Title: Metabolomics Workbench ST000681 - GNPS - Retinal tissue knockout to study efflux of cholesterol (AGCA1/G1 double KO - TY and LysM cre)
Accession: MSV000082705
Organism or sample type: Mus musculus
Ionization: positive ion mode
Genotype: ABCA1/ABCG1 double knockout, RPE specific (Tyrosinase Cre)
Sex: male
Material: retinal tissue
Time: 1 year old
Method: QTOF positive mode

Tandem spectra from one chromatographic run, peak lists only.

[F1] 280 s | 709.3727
695.504 : 100%
695.391 : 9%
621.311 : 28%
580.540 : 6%
565.249 : 12%
509.188 : 25%
453.124 : 6%
89.117 : 13%
88.114 : 59%

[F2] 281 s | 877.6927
836.585 : 4%
836.537 : 10%
709.419 : 100%
695.502 : 12%
651.537 : 16%
621.313 : 5%
385.276 : 5%
361.276 : 4%
337.277 : 5%

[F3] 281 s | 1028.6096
1028.613 : 6%
836.539 : 9%
709.419 : 63%
695.504 : 6%
651.537 : 10%
638.339 : 35%
621.312 : 100%
565.249 : 8%

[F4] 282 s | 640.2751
623.316 : 100%
622.314 : 10%
567.254 : 39%
566.252 : 12%
511.192 : 38%
510.189 : 24%
509.186 : 6%
455.130 : 10%
454.127 : 8%
337.185 : 5%
336.182 : 7%
335.178 : 5%
280.119 : 5%
279.116 : 5%
223.053 : 5%

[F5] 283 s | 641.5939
624.319 : 100%
623.317 : 7%
568.257 : 13%
567.254 : 6%
512.195 : 14%
511.193 : 13%
455.130 : 4%

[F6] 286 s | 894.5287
894.529 : 100%
886.522 : 61%
869.526 : 5%
851.527 : 3%
708.414 : 50%
701.516 : 3%
697.508 : 16%
696.504 : 3%
695.501 : 73%
387.289 : 9%
385.275 : 9%
274.274 : 7%
266.172 : 4%

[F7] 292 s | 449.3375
449.334 : 32%
441.297 : 32%
419.318 : 21%
275.169 : 5%
149.023 : 20%
59.063 : 100%

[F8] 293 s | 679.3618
679.364 : 100%
677.201 : 1%
659.268 : 8%
643.296 : 15%
626.416 : 1%
621.312 : 6%
565.255 : 1%
509.190 : 1%
59.064 : 12%

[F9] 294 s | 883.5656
880.516 : 24%
698.522 : 100%
697.519 : 11%
695.506 : 40%

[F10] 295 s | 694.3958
694.393 : 100%
579.532 : 100%
74.098 : 6%

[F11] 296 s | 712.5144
712.521 : 65%
694.534 : 32%
694.398 : 95%
579.533 : 100%

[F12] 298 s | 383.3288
383.330 : 18%
354.374 : 100%
301.142 : 24%
284.295 : 11%

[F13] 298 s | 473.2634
413.266 : 100%
383.333 : 10%
354.372 : 33%
301.141 : 14%

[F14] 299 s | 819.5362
802.511 : 4%
579.309 : 7%
473.387 : 5%
473.345 : 4%
473.267 : 11%
413.266 : 98%
383.333 : 11%
354.373 : 33%
301.139 : 100%
219.174 : 8%
179.105 : 5%

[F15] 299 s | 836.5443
836.541 : 74%
819.543 : 73%
819.441 : 5%
746.463 : 7%
690.409 : 8%
651.536 : 45%
647.506 : 66%
633.342 : 4%
579.537 : 5%
579.285 : 12%
473.266 : 12%
413.267 : 100%
383.331 : 10%
354.373 : 22%
301.141 : 83%
220.178 : 7%
219.173 : 12%
179.109 : 5%

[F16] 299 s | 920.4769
920.474 : 100%
836.643 : 3%
836.541 : 63%
833.445 : 23%
819.662 : 3%
819.541 : 29%
799.506 : 5%
771.520 : 4%
651.536 : 35%
647.505 : 54%
579.434 : 3%
579.295 : 4%
553.342 : 4%
505.200 : 45%
503.199 : 4%
473.266 : 5%
413.267 : 23%
354.366 : 7%
301.141 : 18%
220.177 : 3%
219.175 : 3%

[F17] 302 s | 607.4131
549.345 : 4%
445.368 : 48%
445.241 : 12%
433.329 : 100%
426.304 : 9%
425.343 : 9%
417.375 : 4%
416.214 : 5%
395.383 : 5%
293.169 : 9%
289.290 : 4%
149.024 : 9%
59.063 : 21%

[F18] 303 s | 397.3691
380.233 : 35%
347.318 : 20%
303.179 : 23%
221.187 : 8%
183.116 : 7%
149.131 : 7%
137.138 : 16%
131.079 : 9%
123.120 : 15%
119.033 : 38%
115.054 : 9%
85.066 : 25%
60.065 : 15%
59.071 : 23%
59.063 : 100%
58.937 : 8%
55.063 : 6%

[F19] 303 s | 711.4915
711.500 : 100%
675.542 : 100%
675.422 : 10%
184.073 : 31%
59.063 : 7%

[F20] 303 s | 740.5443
740.544 : 17%
711.498 : 100%
675.542 : 36%

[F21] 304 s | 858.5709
858.562 : 100%
752.521 : 13%
740.546 : 5%
711.498 : 12%
675.544 : 4%
673.516 : 38%
184.072 : 2%
59.063 : 4%

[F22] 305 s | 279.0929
205.086 : 17%
149.023 : 100%
121.029 : 8%

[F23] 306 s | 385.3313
324.323 : 53%
324.233 : 24%
317.173 : 9%
317.118 : 26%
309.229 : 4%
307.214 : 8%
289.200 : 4%
279.161 : 12%
149.023 : 100%
129.058 : 9%
59.065 : 11%

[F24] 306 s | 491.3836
491.384 : 17%
385.343 : 6%
385.285 : 20%
357.302 : 6%
324.342 : 8%
324.327 : 27%
307.216 : 6%
307.172 : 9%
149.022 : 32%
59.062 : 100%

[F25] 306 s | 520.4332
520.431 : 28%
503.350 : 17%
503.320 : 14%
491.439 : 9%
491.379 : 100%
491.345 : 16%
491.270 : 9%
385.348 : 24%
385.295 : 24%
385.239 : 10%
385.139 : 10%
368.277 : 7%
357.305 : 22%
324.326 : 93%
324.241 : 14%
324.220 : 9%
324.196 : 21%
317.148 : 18%
309.234 : 9%
309.190 : 7%
307.206 : 15%
307.177 : 9%
279.184 : 6%
279.157 : 11%
149.021 : 52%
133.085 : 9%
130.107 : 6%
88.115 : 58%

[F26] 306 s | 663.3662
663.362 : 47%
520.471 : 9%
520.427 : 31%
520.384 : 5%
520.330 : 23%
503.341 : 7%
491.448 : 13%
491.378 : 49%
491.300 : 5%
474.310 : 11%
391.304 : 4%
385.337 : 12%
385.283 : 14%
385.255 : 9%
357.303 : 6%
351.296 : 4%
324.367 : 5%
324.326 : 26%
324.215 : 10%
324.150 : 9%
317.125 : 6%
317.105 : 6%
279.167 : 8%
149.024 : 13%
59.063 : 100%

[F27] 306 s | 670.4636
670.462 : 4%
663.476 : 100%
663.375 : 25%
653.473 : 36%
653.422 : 8%
520.451 : 8%
520.426 : 6%
519.375 : 16%
491.432 : 10%
491.389 : 19%
474.309 : 6%
385.282 : 6%
324.329 : 14%
317.115 : 4%
239.235 : 6%
119.086 : 22%

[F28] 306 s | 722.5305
722.532 : 100%
705.469 : 4%
670.509 : 28%
670.449 : 5%
663.474 : 73%
663.410 : 3%
663.371 : 14%
653.470 : 36%
653.430 : 8%
621.295 : 10%
520.438 : 3%
520.375 : 7%
519.375 : 11%
519.352 : 3%
501.355 : 7%
491.399 : 9%
491.374 : 4%
385.338 : 5%
385.296 : 13%
324.324 : 8%
324.219 : 4%
317.111 : 3%
239.240 : 5%
184.074 : 29%
102.128 : 6%

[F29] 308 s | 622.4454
622.440 : 25%
605.445 : 5%
605.415 : 24%
605.306 : 5%
566.253 : 16%
510.193 : 15%
509.181 : 9%
471.341 : 5%
454.120 : 10%
432.283 : 6%
415.217 : 21%
371.313 : 4%
353.364 : 42%
340.358 : 100%
265.249 : 10%
235.169 : 11%
223.054 : 10%
135.083 : 6%
119.087 : 35%

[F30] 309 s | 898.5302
898.539 : 10%
852.556 : 100%
184.074 : 19%
